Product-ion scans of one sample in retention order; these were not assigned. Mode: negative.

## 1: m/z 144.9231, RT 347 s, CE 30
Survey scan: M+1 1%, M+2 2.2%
very strong, above 60% of base peak: 100.9334
weak, below 5%: 101.9335

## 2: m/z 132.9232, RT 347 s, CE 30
very strong, above 60% of base peak: 115.9205
strong, 25-60%: 132.9232
medium, 5-25%: 100.9334
weak, below 5%: 116.9204

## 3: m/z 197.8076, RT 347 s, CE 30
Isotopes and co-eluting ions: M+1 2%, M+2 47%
very strong, above 60% of base peak: 162.8388	197.8075
medium, 5-25%: 160.8418

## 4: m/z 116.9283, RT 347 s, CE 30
very strong, above 60% of base peak: 116.9283
weak, below 5%: 99.9257

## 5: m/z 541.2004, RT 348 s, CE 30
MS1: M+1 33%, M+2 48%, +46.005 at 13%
very strong, above 60% of base peak: 100.9334	255.2323
strong, 25-60%: 256.2360	480.3097
medium, 5-25%: 115.9442	116.9288	125.9293	130.0146	152.9759	162.0223	169.9545	224.0695	405.2077	443.1801	447.1778	461.1892	481.3122	505.1801

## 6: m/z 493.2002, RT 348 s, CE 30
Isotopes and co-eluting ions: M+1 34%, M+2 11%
very strong, above 60% of base peak: 100.9334
medium, 5-25%: 87.0086	115.9443	116.9284	130.0144	169.9550	170.9388	304.2642	347.2696	388.1949	413.1891	431.2003	432.1850	434.2642	435.2620	457.1836	475.1891	493.1983

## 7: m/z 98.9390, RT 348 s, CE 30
very strong, above 60% of base peak: 98.9390
weak, below 5%: 55.0188

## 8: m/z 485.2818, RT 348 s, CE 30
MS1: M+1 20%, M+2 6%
very strong, above 60% of base peak: 485.2807
medium, 5-25%: 417.2746
weak, below 5%: 53.9175	53.9211	99.9256	114.0193	131.0460	234.9869	399.2642	441.2982

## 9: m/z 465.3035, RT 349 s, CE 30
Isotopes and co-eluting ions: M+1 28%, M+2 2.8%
very strong, above 60% of base peak: 465.3026
medium, 5-25%: 96.9599

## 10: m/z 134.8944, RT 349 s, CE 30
very strong, above 60% of base peak: 134.8943
weak, below 5%: 117.9178

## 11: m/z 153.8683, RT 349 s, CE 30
very strong, above 60% of base peak: 153.8682
weak, below 5%: 153.8350	153.8425	153.9010

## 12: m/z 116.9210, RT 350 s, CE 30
very strong, above 60% of base peak: 99.9256

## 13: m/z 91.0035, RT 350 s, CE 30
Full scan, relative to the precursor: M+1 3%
very strong, above 60% of base peak: 44.9981

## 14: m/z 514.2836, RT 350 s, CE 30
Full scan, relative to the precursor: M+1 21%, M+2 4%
very strong, above 60% of base peak: 514.2830
weak, below 5%: 100.9336	160.8423

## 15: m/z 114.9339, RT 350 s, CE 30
very strong, above 60% of base peak: 114.9338
medium, 5-25%: 99.9256
weak, below 5%: 97.9311

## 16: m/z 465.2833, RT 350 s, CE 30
very strong, above 60% of base peak: 96.9600	180.0664
strong, 25-60%: 181.0697
medium, 5-25%: 421.2935

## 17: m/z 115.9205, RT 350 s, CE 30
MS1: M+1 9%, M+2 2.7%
very strong, above 60% of base peak: 115.9204
weak, below 5%: 99.9257

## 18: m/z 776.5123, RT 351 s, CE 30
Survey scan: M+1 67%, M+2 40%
very strong, above 60% of base peak: 776.5118
weak, below 5%: 116.9280	160.8412	253.2168	255.2324	281.2496	496.2725	715.5771	716.5744

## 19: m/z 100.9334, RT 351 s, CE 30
very strong, above 60% of base peak: 100.9334
weak, below 5%: 99.9260

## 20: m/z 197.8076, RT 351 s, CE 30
very strong, above 60% of base peak: 162.8388	197.8075
medium, 5-25%: 160.8418

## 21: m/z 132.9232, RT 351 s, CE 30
very strong, above 60% of base peak: 115.9205
strong, 25-60%: 132.9232
medium, 5-25%: 100.9334
weak, below 5%: 116.9203

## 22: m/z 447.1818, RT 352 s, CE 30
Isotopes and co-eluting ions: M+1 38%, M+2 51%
very strong, above 60% of base peak: 393.1942
strong, 25-60%: 347.2579
medium, 5-25%: 80.9652	311.2935	365.2692
weak, below 5%: 161.0303	237.2239	337.0332	386.7971	394.2028

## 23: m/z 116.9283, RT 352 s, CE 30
very strong, above 60% of base peak: 116.9284
weak, below 5%: 73.0294	99.9257

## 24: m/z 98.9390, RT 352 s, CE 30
very strong, above 60% of base peak: 98.9390
weak, below 5%: 97.9314	98.9071	99.0085

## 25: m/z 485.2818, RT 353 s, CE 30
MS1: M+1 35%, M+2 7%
very strong, above 60% of base peak: 485.2807
weak, below 5%: 53.9176	53.9212

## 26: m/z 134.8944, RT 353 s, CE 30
very strong, above 60% of base peak: 134.8943
weak, below 5%: 117.9178

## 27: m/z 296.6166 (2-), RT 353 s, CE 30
very strong, above 60% of base peak: 296.6161
medium, 5-25%: 134.8943
weak, below 5%: 83.5378	96.9600	135.8943	137.1571	186.3278	234.5753	277.8179	309.5803	379.5160	435.9407	496.2700

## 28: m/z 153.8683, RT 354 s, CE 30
very strong, above 60% of base peak: 153.8682
weak, below 5%: 153.8349	153.9008

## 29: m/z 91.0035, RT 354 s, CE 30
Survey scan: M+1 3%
very strong, above 60% of base peak: 44.9981

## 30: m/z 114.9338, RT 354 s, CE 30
very strong, above 60% of base peak: 114.9338
medium, 5-25%: 99.9256
weak, below 5%: 41.9986	97.9310

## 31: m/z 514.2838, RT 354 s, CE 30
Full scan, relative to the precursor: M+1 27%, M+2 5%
very strong, above 60% of base peak: 514.2830
strong, 25-60%: 116.9283
medium, 5-25%: 100.9334
weak, below 5%: 99.9257	103.0030	117.9282	125.9645	139.9448	141.9602	142.9440	169.9551	183.9708	186.9346	321.0289	416.1664	434.1790	452.1898	478.1701

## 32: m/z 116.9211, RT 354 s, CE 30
very strong, above 60% of base peak: 99.9256

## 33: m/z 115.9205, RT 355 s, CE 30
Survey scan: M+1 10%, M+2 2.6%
very strong, above 60% of base peak: 115.9204
weak, below 5%: 99.9256

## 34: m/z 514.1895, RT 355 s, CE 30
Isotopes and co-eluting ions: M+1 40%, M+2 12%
very strong, above 60% of base peak: 116.9283
strong, 25-60%: 100.9334
medium, 5-25%: 99.9255	139.9449	142.9442	416.1668	452.1902
weak, below 5%: 103.0035	117.9286	125.9647	141.9595	169.9551	183.9691	186.9339	196.9418	321.0314	434.1785	478.1667

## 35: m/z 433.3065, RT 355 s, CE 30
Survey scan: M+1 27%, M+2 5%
very strong, above 60% of base peak: 433.3099
strong, 25-60%: 127.0511	145.0616	371.3058
medium, 5-25%: 128.0350	389.3164	415.2962
weak, below 5%: 58.0298	101.0721	109.0402	125.0718	152.9959	261.2566

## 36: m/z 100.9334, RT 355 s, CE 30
very strong, above 60% of base peak: 100.9334
weak, below 5%: 99.9256

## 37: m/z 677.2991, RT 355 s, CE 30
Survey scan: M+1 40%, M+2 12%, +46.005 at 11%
very strong, above 60% of base peak: 116.9283	677.2979
medium, 5-25%: 100.9336	154.9447	184.9543	197.9259	198.9336	241.2174	256.9391	511.2921	615.2972	630.5187	631.5153	633.3074	659.2880
weak, below 5%: 126.9493	170.9384	255.2326

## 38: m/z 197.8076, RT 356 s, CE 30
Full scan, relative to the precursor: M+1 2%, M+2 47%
very strong, above 60% of base peak: 162.8387	197.8075
medium, 5-25%: 160.8418

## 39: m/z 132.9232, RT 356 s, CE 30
very strong, above 60% of base peak: 115.9204
strong, 25-60%: 132.9231
medium, 5-25%: 100.9334
weak, below 5%: 116.9204

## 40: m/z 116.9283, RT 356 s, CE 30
very strong, above 60% of base peak: 116.9283
weak, below 5%: 99.9257

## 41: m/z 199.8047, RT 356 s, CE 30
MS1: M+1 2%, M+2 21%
very strong, above 60% of base peak: 199.8046
strong, 25-60%: 162.8388	164.8359
weak, below 5%: 99.9259

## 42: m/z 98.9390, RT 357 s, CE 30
very strong, above 60% of base peak: 98.9389
weak, below 5%: 97.9309	98.9065	99.0087

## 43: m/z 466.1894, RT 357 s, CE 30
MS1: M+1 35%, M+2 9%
very strong, above 60% of base peak: 116.9282
strong, 25-60%: 100.9334	404.1888
medium, 5-25%: 96.9599	141.9597	142.9439	269.2479	386.1787	466.1909
weak, below 5%: 103.0034	186.9338	320.2585	368.1666	430.1679

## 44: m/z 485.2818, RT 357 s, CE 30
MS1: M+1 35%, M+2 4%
very strong, above 60% of base peak: 485.2812
medium, 5-25%: 99.9256
weak, below 5%: 53.9212	100.9334	417.2833	449.1847

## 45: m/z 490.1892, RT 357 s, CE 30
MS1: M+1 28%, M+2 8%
very strong, above 60% of base peak: 116.9283
strong, 25-60%: 100.9334
medium, 5-25%: 99.9257	142.9437	392.1685	428.1889	454.1693
weak, below 5%: 103.0035	139.9442	141.9596	142.8755	186.9329	335.0468	410.1795	424.1581	433.2609	490.1894

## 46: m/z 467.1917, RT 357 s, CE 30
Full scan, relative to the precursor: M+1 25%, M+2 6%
very strong, above 60% of base peak: 116.9282
strong, 25-60%: 100.9334	117.9283	405.1910
medium, 5-25%: 96.9599	101.9335	142.9438	269.2480	387.1807	467.1936
weak, below 5%: 98.9555	141.9598	152.9953	180.0658	186.9336	401.1604	404.1891	431.1707

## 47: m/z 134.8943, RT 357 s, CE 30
very strong, above 60% of base peak: 134.8943
weak, below 5%: 117.9178

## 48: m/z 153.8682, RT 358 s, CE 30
very strong, above 60% of base peak: 153.8682
weak, below 5%: 153.8351	153.9009

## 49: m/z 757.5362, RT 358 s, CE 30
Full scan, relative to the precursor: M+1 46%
very strong, above 60% of base peak: 360.2534	366.2641	390.2635
strong, 25-60%: 336.2534
medium, 5-25%: 104.0347	116.9286	279.2327	281.2483	292.2620	304.2636	318.2442	328.2649	342.2427	361.2559	367.2660
weak, below 5%: 287.9099	359.7957	391.2698

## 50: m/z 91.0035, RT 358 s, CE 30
very strong, above 60% of base peak: 44.9981

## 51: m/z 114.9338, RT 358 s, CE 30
very strong, above 60% of base peak: 114.9338
medium, 5-25%: 99.9256
weak, below 5%: 97.9312

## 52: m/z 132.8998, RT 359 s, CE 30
very strong, above 60% of base peak: 115.9204
medium, 5-25%: 100.9334	132.9001
weak, below 5%: 116.9204

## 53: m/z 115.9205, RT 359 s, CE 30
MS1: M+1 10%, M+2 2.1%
very strong, above 60% of base peak: 115.9204
weak, below 5%: 99.9256

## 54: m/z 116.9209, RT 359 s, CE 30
very strong, above 60% of base peak: 99.9256

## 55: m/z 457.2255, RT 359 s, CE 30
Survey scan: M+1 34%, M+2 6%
very strong, above 60% of base peak: 100.9334
medium, 5-25%: 172.9544
weak, below 5%: 116.9281	154.9439

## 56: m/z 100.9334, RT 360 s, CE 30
very strong, above 60% of base peak: 100.9334
weak, below 5%: 99.9256

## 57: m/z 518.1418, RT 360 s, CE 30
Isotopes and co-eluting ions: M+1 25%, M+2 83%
very strong, above 60% of base peak: 409.1359
medium, 5-25%: 125.8730	155.8836	482.1649
weak, below 5%: 407.1393	410.1383

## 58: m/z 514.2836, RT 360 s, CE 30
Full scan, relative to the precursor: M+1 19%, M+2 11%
very strong, above 60% of base peak: 514.2827
weak, below 5%: 100.9337	116.9289	158.8809	248.8288	250.1855	420.1653	500.0318

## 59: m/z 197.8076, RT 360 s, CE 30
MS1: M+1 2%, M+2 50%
very strong, above 60% of base peak: 162.8388	197.8075
medium, 5-25%: 160.8418

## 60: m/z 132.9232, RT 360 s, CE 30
very strong, above 60% of base peak: 115.9204
strong, 25-60%: 132.9230
medium, 5-25%: 100.9334
weak, below 5%: 116.9204

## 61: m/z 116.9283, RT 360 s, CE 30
very strong, above 60% of base peak: 116.9284
weak, below 5%: 99.9257

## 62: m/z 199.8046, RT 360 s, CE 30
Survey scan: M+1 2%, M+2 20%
very strong, above 60% of base peak: 199.8045
strong, 25-60%: 162.8387	164.8357

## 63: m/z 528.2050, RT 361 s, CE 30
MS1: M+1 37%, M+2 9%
very strong, above 60% of base peak: 116.9283
strong, 25-60%: 100.9334
medium, 5-25%: 99.9256	139.9442	180.0664	430.1908	466.2055
weak, below 5%: 128.9647	155.9763	156.9229	156.9589	197.9855	490.2924

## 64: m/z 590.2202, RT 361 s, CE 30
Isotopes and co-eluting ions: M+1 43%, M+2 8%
very strong, above 60% of base peak: 100.9334
strong, 25-60%: 139.9442	218.9745	572.2104
medium, 5-25%: 116.9280	128.9286	153.9603	156.9232	216.9591	217.9916	260.0012	261.9814	397.0603	430.1448	444.2871	492.2004	510.2097	554.2040

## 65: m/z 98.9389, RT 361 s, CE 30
very strong, above 60% of base peak: 98.9389
weak, below 5%: 97.9311	98.9067	99.0084

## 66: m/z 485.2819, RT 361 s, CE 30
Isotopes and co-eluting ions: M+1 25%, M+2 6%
very strong, above 60% of base peak: 485.2813
weak, below 5%: 53.9212	100.9335	116.9285	127.8699	411.1371	412.1362	413.1278	417.2807	470.2590

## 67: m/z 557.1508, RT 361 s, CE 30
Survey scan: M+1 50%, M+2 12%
very strong, above 60% of base peak: 200.8584
weak, below 5%: 80.9650	113.0242	116.9280

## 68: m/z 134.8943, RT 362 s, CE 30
very strong, above 60% of base peak: 134.8943
weak, below 5%: 134.8663	134.9215

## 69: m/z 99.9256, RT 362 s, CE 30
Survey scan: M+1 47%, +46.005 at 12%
very strong, above 60% of base peak: 99.9256
weak, below 5%: 83.9315

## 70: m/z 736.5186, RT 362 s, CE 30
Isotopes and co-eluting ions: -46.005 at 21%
very strong, above 60% of base peak: 736.5169
medium, 5-25%: 687.5427
weak, below 5%: 116.9286	168.0429	255.2322	301.2159	676.5461

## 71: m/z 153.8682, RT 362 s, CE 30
very strong, above 60% of base peak: 153.8682

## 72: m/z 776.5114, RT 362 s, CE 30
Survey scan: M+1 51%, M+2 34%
very strong, above 60% of base peak: 776.5112
weak, below 5%: 160.8423	253.2165	255.2332	465.2986	496.2715	715.5739	716.5749

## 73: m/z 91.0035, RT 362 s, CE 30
very strong, above 60% of base peak: 44.9981

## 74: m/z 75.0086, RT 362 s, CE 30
very strong, above 60% of base peak: 75.0086
weak, below 5%: 72.9931

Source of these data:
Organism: Mus musculus
Mass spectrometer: Thermo Orbitrap Exploris 120
Study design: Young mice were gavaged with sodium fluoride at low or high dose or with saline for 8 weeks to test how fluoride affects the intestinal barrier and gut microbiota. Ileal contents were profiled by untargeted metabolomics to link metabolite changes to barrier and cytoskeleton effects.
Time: 8 weeks
Strain: C57BL/6J
Extract: 80% methanol-water
Dose: 0 mg/kg
Treatment: saline control (gavage)
Material: ileal contents
Study: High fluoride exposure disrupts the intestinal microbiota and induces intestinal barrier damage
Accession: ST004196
